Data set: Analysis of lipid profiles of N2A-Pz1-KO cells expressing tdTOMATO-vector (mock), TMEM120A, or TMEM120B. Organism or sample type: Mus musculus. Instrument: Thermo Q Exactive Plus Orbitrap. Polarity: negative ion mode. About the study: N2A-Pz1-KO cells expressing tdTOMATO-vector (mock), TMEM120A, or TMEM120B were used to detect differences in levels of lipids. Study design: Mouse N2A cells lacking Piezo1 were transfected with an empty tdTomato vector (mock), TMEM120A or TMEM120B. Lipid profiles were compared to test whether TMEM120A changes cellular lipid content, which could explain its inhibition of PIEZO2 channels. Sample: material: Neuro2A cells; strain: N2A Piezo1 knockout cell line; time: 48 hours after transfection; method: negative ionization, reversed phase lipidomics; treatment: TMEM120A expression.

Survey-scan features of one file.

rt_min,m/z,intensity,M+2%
8.92,305.1954,6.0e4,-
8.92,329.2695,5.0e4,-
8.92,708.2727,4.9e4,-
8.93,234.9757,1.4e5,-
8.93,1025.5846,5.1e4,-
8.94,261.0415,2.4e5,-
8.94,341.1953,1.9e5,-
8.94,243.1964,1.8e5,-
8.94,382.2347,1.5e5,-
8.94,536.2985,1.1e5,-
8.94,696.2725,7.4e4,-
8.94,514.3130,6.0e4,-
8.94,445.2243,4.8e4,-
8.94,512.3352,2.7e5,-
8.94,545.2684,1.2e5,-
8.94,556.2653,9.0e4,-
8.94,555.2939,4.7e4,-
8.95,368.1476,1.5e5,-
8.95,346.1444,1.3e5,-
8.95,573.2419,6.9e4,-
8.95,252.0014,5.1e4,-
8.96,384.1426,1.2e5,-
8.96,203.9459,8.2e4,-
8.96,239.0336,6.9e4,-
8.96,366.2363,5.0e4,-
8.96,508.2207,5.0e4,-
8.97,516.3318,3.3e5,-
8.97,614.2685,1.9e5,-
8.97,901.5347,9.6e4,-
8.97,210.9865,6.3e4,-
8.98,491.2386,2.0e5,-
8.98,483.2512,1.7e5,-
8.98,622.3334,1.0e5,-
8.99,647.3196,2.4e5,-
8.99,365.2330,1.7e5,-
8.99,586.3721,1.5e5,-
8.99,404.3378,9.5e4,-
8.99,673.2959,5.2e4,-
9.00,557.3093,2.1e5,-
9.00,517.3351,1.0e5,-
9.00,311.2226,1.8e5,-
9.00,458.3484,1.2e5,-
9.00,860.5091,5.8e4,-
9.01,411.2420,1.2e5,-
9.02,591.2911,2.0e5,-
9.04,585.3040,1.0e5,-
9.04,594.2808,5.1e4,-
9.05,482.2885,1.2e5,-
9.06,927.5498,4.9e4,-
9.06,417.2102,1.4e5,-
9.06,281.1732,6.2e4,-
9.07,321.2066,2.5e5,-
9.07,321.2432,6.9e4,-
9.07,951.5518,6.6e4,-
9.07,303.1789,6.4e4,-
9.08,572.2992,3.9e5,10
9.08,305.1946,9.6e4,-
9.09,266.1510,1.0e5,-
9.09,635.3197,6.4e4,-
9.09,219.1753,6.2e4,-
9.10,283.2277,1.4e5,-
9.10,331.2043,1.3e5,-
9.10,588.3303,6.2e4,-
9.11,200.1736,1.1e5,-
9.12,546.4003,1.1e5,-
9.12,438.2623,9.5e4,-
9.12,708.3500,7.0e4,-
9.12,322.2101,6.4e4,-
9.12,304.1983,5.3e4,-
9.13,660.3487,1.9e5,-
9.13,442.2953,1.9e5,-
9.13,684.3505,1.4e5,-
9.13,238.0373,8.7e4,-
9.13,742.3527,5.3e4,-
9.14,459.2514,3.2e5,-
9.14,627.3495,2.4e5,-
9.15,217.0346,3.1e5,-
9.15,564.3303,8.5e4,-
9.15,661.3523,7.5e4,-
9.15,599.2574,4.7e4,-
9.16,517.2543,2.2e5,-
9.16,625.3259,1.9e5,-
9.16,483.2620,5.0e4,-
9.17,234.0259,9.0e4,-
9.18,250.1528,1.0e5,-
9.18,705.3241,9.4e4,-
9.18,291.1964,8.2e4,-
9.19,538.3504,1.5e5,-
9.19,659.4038,8.4e4,-
9.19,443.2987,5.9e4,-
9.19,437.2574,1.2e5,-
9.19,689.2886,4.7e4,-
9.20,239.0595,1.1e5,-
9.21,449.2671,1.3e5,-
9.21,644.2966,5.0e4,-
9.21,719.3565,4.8e4,-
9.22,548.2986,3.5e5,-
9.22,611.3200,2.2e5,-
9.22,1025.5661,1.9e5,-
9.22,1019.6129,1.8e5,-
9.22,607.2840,1.4e5,-
9.22,353.2156,1.3e5,-
9.22,936.5387,9.4e4,-
9.22,1043.6126,8.2e4,-
9.22,1047.5473,6.8e4,-
9.23,615.3782,1.3e5,-
9.23,953.5675,1.1e5,-
9.23,600.2030,7.1e4,-
9.23,534.2615,6.3e4,-
9.23,703.4315,5.3e4,-
9.23,1081.5530,5.0e4,-
9.23,640.2723,4.7e4,-
9.24,330.2647,3.7e5,-
9.24,664.2836,3.2e5,-
9.24,1023.5477,1.4e5,-
9.24,233.0452,9.1e4,-
9.24,1105.5515,7.0e4,-
9.24,504.3086,5.8e4,-
9.25,226.0575,1.7e5,-
9.25,499.9217,6.4e4,-
9.25,561.2557,6.1e4,-
9.25,461.2479,5.3e4,-
9.25,209.9901,5.1e4,-
9.25,497.1668,4.9e4,-
9.25,640.2841,2.0e5,-
9.25,571.3516,1.7e5,-
9.25,999.5482,9.8e4,-
9.25,585.2554,7.3e4,-
9.25,527.2862,6.5e4,-
9.25,568.3519,6.4e4,-
9.25,612.3232,5.6e4,-
9.25,598.2547,5.5e4,-
9.25,484.3641,5.2e4,-
9.25,770.2892,5.0e4,-
9.26,713.3526,1.4e5,-
9.26,484.3029,1.2e5,-
9.26,479.2859,1.0e5,-
9.26,665.2872,9.6e4,-
9.26,1020.6161,7.0e4,-
9.26,975.5498,5.9e4,-
9.26,375.2364,5.0e4,-
9.26,499.3079,4.8e4,-
9.27,688.2853,1.0e5,-
9.27,549.0357,9.0e4,-
9.27,267.1600,8.9e4,-
9.27,281.2120,8.3e4,-
9.27,747.2908,5.2e4,-
9.27,997.6194,5.2e4,-
9.27,343.2657,4.9e4,-
9.28,527.3251,2.5e5,-
9.28,315.2538,7.7e4,-
9.29,205.1596,2.1e5,-
9.29,514.2933,7.8e4,-
9.29,1027.5780,5.2e4,-
9.29,207.9944,4.8e4,-
9.30,746.2877,1.3e5,-
9.30,251.1651,9.3e4,-
9.30,388.3065,6.1e4,-
9.31,488.2777,3.7e5,-
9.31,528.3284,9.3e4,-
9.31,317.2119,5.2e4,-
9.31,236.0413,4.9e4,-
9.32,201.0254,1.5e5,-
9.32,622.3724,1.3e5,-
9.32,455.2818,5.6e4,-
9.32,486.8973,5.4e4,-
9.32,722.2879,7.5e4,-
9.33,457.3643,9.2e4,-
9.33,612.3880,5.2e4,-
9.35,527.3250,1.8e5,-
9.35,535.3036,1.2e5,-
9.35,523.3035,6.7e4,-
9.36,477.2598,6.5e4,-
9.36,423.2513,6.4e4,-
9.36,393.2407,5.2e4,-
9.37,223.1702,2.1e5,-
9.38,800.3570,9.9e4,-
9.38,1077.6166,8.7e4,-
9.38,995.6133,3.5e5,-
9.38,1019.6126,1.2e5,-
9.38,526.3505,7.8e4,-
9.38,1053.6150,6.2e4,-
9.38,698.3649,5.6e4,-
9.38,343.2656,4.9e4,-
9.38,228.0573,4.8e4,-
9.39,971.6141,2.6e5,16
9.39,265.1636,2.2e5,-
9.39,530.3010,2.0e5,-
9.39,616.3617,1.9e5,-
9.39,622.3336,8.9e4,-
9.39,612.3045,6.5e4,-
9.39,553.9332,6.1e4,-
9.39,729.3834,5.9e4,-
9.39,890.5911,5.9e4,-
9.39,712.3362,5.5e4,-
9.40,718.3530,3.0e5,-
9.40,541.3334,2.2e5,-
9.40,998.6325,1.3e5,-
9.40,339.2901,1.2e5,-
9.40,481.3004,5.8e4,-
9.40,468.1316,4.8e4,-
9.41,469.2931,1.4e5,-
9.41,1131.6839,1.1e5,-
9.41,697.3578,5.1e4,-
9.42,681.3242,3.3e5,-
9.42,1094.6557,2.2e5,24
9.42,211.1702,1.2e5,-
9.42,319.2102,9.9e4,-
9.43,480.2984,1.4e5,-
9.43,485.2667,1.1e5,-
9.43,1121.6742,7.4e4,-
9.43,999.6355,7.3e4,-
9.43,480.2887,5.8e4,-
9.43,273.9762,4.8e4,-
9.44,1157.6990,1.2e5,-
9.44,365.1652,1.2e5,-
9.44,428.3378,6.0e4,-
9.44,318.2139,5.7e4,-
9.44,578.3101,5.6e4,-
9.44,428.1609,4.8e4,-
9.45,233.0452,8.1e4,-
9.45,361.2743,5.5e4,-
9.45,554.7634,5.1e4,-
9.45,930.5856,5.0e4,-
9.45,1021.6282,3.1e5,-
9.45,338.2415,3.0e5,-
9.45,557.3203,2.1e5,-
9.45,1047.6430,2.0e5,-
9.45,1120.6705,1.4e5,-
9.45,443.2626,1.3e5,-
9.45,477.2598,6.8e4,-
9.45,1103.6321,6.3e4,-
9.45,686.3656,4.9e4,-
9.45,343.1886,4.9e4,-
9.46,638.3549,1.0e5,-
9.46,649.3352,8.8e4,-
9.46,365.2328,7.8e4,-
9.46,1103.7196,7.7e4,-
9.46,224.1736,4.8e4,-
9.47,1019.6345,1.3e5,-
9.47,466.1345,1.2e5,-
9.47,682.3276,1.2e5,-
9.47,405.1360,1.1e5,-
9.47,776.5076,9.7e4,-
9.47,285.2433,7.6e4,-
9.47,468.2808,6.3e4,-
9.48,399.2556,1.2e5,-
9.48,257.2121,1.2e5,-
9.48,1048.6468,1.1e5,-
9.48,409.2721,6.9e4,-
9.48,640.3463,6.5e4,-
9.48,648.3875,5.1e4,-
9.48,259.9991,4.8e4,-
9.48,782.4839,4.7e4,-
9.49,694.5036,2.9e5,-
9.49,295.1580,2.7e5,-
9.49,242.1761,1.2e5,-
9.49,309.1737,9.1e4,-
9.49,412.3429,8.7e4,-
9.49,579.3065,8.7e4,-
9.49,375.1978,5.3e4,-
9.49,260.1945,4.9e4,-
9.50,546.2806,3.5e5,-
9.50,363.1761,1.9e5,-
9.50,467.2434,6.6e4,-
9.50,690.3009,6.0e4,-
9.50,374.2015,5.9e4,-
9.50,858.5119,4.9e4,-
9.51,608.2961,3.6e5,-
9.51,401.1419,3.2e5,95
9.51,461.2669,2.3e5,-
9.51,262.1910,1.3e5,-
9.51,303.2018,8.6e4,-
9.51,947.6144,8.2e4,-
9.51,421.3295,5.9e4,-
9.51,339.1648,5.8e4,-
9.51,262.1872,5.5e4,-
9.51,568.3511,4.9e4,-
9.51,298.2465,3.0e5,-
9.51,548.4161,2.3e5,-
9.51,201.1745,2.0e5,-
9.51,259.1912,1.6e5,-
9.51,390.2679,8.0e4,-
9.51,400.3509,7.3e4,-
9.51,445.1793,6.5e4,-
9.51,411.0843,6.2e4,-
9.51,225.1495,5.8e4,-
9.51,357.1592,5.6e4,-
9.51,232.0851,4.8e4,-
9.52,606.3674,7.6e4,-
9.52,518.4056,7.4e4,-
9.52,397.2595,5.3e4,-
9.52,253.1444,5.0e4,-
9.53,260.1913,2.0e5,-
9.53,592.3612,1.0e5,-
9.53,1055.6308,6.1e4,-
9.53,442.2661,5.8e4,-
9.53,441.1127,5.2e4,-
9.53,377.2458,5.2e4,-
9.54,263.1833,1.8e5,-
9.54,399.3476,1.7e5,-
9.54,534.2805,1.6e5,-
9.54,737.3885,1.3e5,-
9.54,574.3148,1.1e5,-
9.54,336.2203,8.1e4,-
9.54,437.1187,7.8e4,-
9.55,403.2677,1.5e5,-
9.55,439.1157,1.1e5,-
9.55,628.2840,8.7e4,-
9.55,666.2990,8.7e4,-
9.56,538.3140,1.4e5,-
9.56,1006.6011,8.8e4,-
9.56,415.2230,6.6e4,-
9.57,396.2155,1.8e5,-
9.57,979.5815,9.9e4,-
9.57,549.4193,7.5e4,-
9.57,379.2236,7.3e4,-
9.57,584.2962,3.8e5,9
9.57,377.2269,1.6e5,-
9.57,464.1376,1.4e5,-
9.57,266.1510,1.1e5,-
9.57,233.1545,1.1e5,-
9.57,462.2703,7.1e4,-
9.57,1003.5804,6.7e4,-
9.57,371.1936,6.5e4,-
9.57,376.2305,5.8e4,-
9.57,1079.6312,5.5e4,-
9.57,931.5815,5.3e4,-
9.57,379.2463,4.8e4,-
9.58,421.2721,3.3e5,-
9.58,997.6291,1.9e5,-
9.58,241.1444,8.4e4,-
9.58,307.2276,6.5e4,-
9.58,552.3662,5.9e4,-
9.58,727.3677,5.9e4,-
9.58,602.2183,5.1e4,-
9.59,1045.6494,1.4e5,-
9.59,664.4184,1.3e5,-
9.59,467.2774,1.3e5,-
9.59,235.1702,1.1e5,-
9.59,726.4567,6.6e4,-
9.59,388.1550,5.7e4,-
9.59,416.0215,4.8e4,-
9.60,720.5189,3.2e5,-
9.60,1108.7565,1.5e5,-
9.60,369.1966,1.2e5,-
9.60,501.3063,9.7e4,-
9.60,353.3057,5.6e4,-
9.60,579.9220,5.1e4,-
9.61,556.3173,2.6e5,-
9.61,506.3139,1.9e5,-
9.61,505.3019,9.2e4,-
9.61,422.2754,7.3e4,-
9.61,356.1864,6.8e4,-
9.61,293.1755,6.1e4,-
9.61,649.3521,5.2e4,-
9.61,325.2744,4.8e4,-
9.62,361.2593,3.4e5,-
9.62,586.3987,1.8e5,-
9.62,669.4080,1.3e5,-
9.62,375.2364,1.0e5,-
9.62,643.3806,1.0e5,-
9.62,402.2712,7.5e4,-
9.62,802.5229,6.5e4,-
9.62,255.1601,6.4e4,-
9.62,267.1435,5.8e4,-
9.63,721.5224,1.1e5,-
9.63,506.3036,1.1e5,-
9.63,1184.7173,6.7e4,-
9.63,341.2693,5.3e4,-
9.63,201.1131,5.3e4,-
9.64,589.4112,2.0e5,-
9.64,281.2485,1.4e5,-
9.64,744.3682,3.2e5,-
9.64,551.3174,1.6e5,-
9.64,580.8070,8.5e4,-
9.64,573.3900,6.9e4,-
9.64,398.2126,5.2e4,-
9.65,558.3141,1.0e5,-
9.65,686.3653,5.2e4,-
9.66,567.3497,3.1e5,-
9.66,1183.7136,1.2e5,-
9.66,239.1288,1.0e5,-
9.66,648.3491,9.9e4,-
9.66,744.4022,9.1e4,-
9.66,584.3393,6.8e4,-
9.66,712.4410,6.2e4,-
9.66,278.1759,6.1e4,-
9.66,229.9693,6.0e4,-
9.67,642.3769,2.3e5,-
9.67,745.3716,1.5e5,-
9.67,797.4473,1.2e5,-
9.67,584.3725,7.9e4,-
9.67,724.3809,7.3e4,-
9.67,1106.6511,5.6e4,-
9.67,638.3198,5.2e4,-
9.67,351.2537,4.8e4,-
9.67,696.4099,4.8e4,-
9.68,664.3703,1.5e5,-
9.68,288.0304,1.1e5,-
